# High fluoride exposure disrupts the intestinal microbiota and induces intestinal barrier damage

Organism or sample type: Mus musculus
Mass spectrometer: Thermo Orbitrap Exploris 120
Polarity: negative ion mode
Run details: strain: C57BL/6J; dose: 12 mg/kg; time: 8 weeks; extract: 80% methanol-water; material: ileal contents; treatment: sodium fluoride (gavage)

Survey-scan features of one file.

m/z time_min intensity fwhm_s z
283.0510 0.69 4.2e5 1 -
314.9178 0.69 4.0e5 2 -
330.1301 0.69 3.7e5 1 -
228.0987 0.69 3.6e5 1 -
376.1355 0.69 3.4e5 1 -
583.1464 0.69 3.4e5 1 -
238.0484 0.69 3.4e5 2 -
290.0877 0.69 1.8e6 2 -
281.0540 0.69 1.5e6 1 -
187.0721 0.69 1.4e6 2 -
233.0775 0.69 1.4e6 2 -
314.0738 0.69 1.3e6 2 -
239.0437 0.69 1.2e6 1 1
314.0172 0.69 1.1e6 2 -
192.0333 0.69 1.1e6 2 -
115.0034 0.69 1.1e6 1 -
202.9973 0.69 1.1e6 1 -
279.0038 0.69 9.5e5 1 -
391.1034 0.69 7.3e5 2 -
175.0722 0.69 7.2e5 2 -
279.0382 0.69 7.2e5 2 -
217.1190 0.69 6.9e5 1 -
293.0196 0.69 6.4e5 1 -
226.9763 0.69 6.3e5 2 -
168.0178 0.69 5.9e5 1 -
458.1156 0.69 5.6e5 1 -
411.0899 0.69 5.2e5 1 -
190.0718 0.69 5.0e5 1 -
357.0304 0.69 4.9e5 1 -
244.1300 0.69 4.8e5 1 -
345.0683 0.69 4.7e5 1 -
357.0588 0.69 4.6e5 1 -
290.0987 0.69 4.6e5 2 -
261.0726 0.69 4.0e5 2 -
204.9942 0.69 4.0e5 2 -
230.0163 0.69 3.9e5 1 -
434.1172 0.69 3.9e5 1 -
184.0724 0.69 3.9e5 2 -
333.1298 0.69 3.4e5 1 -
206.0489 0.70 2.1e6 2 -
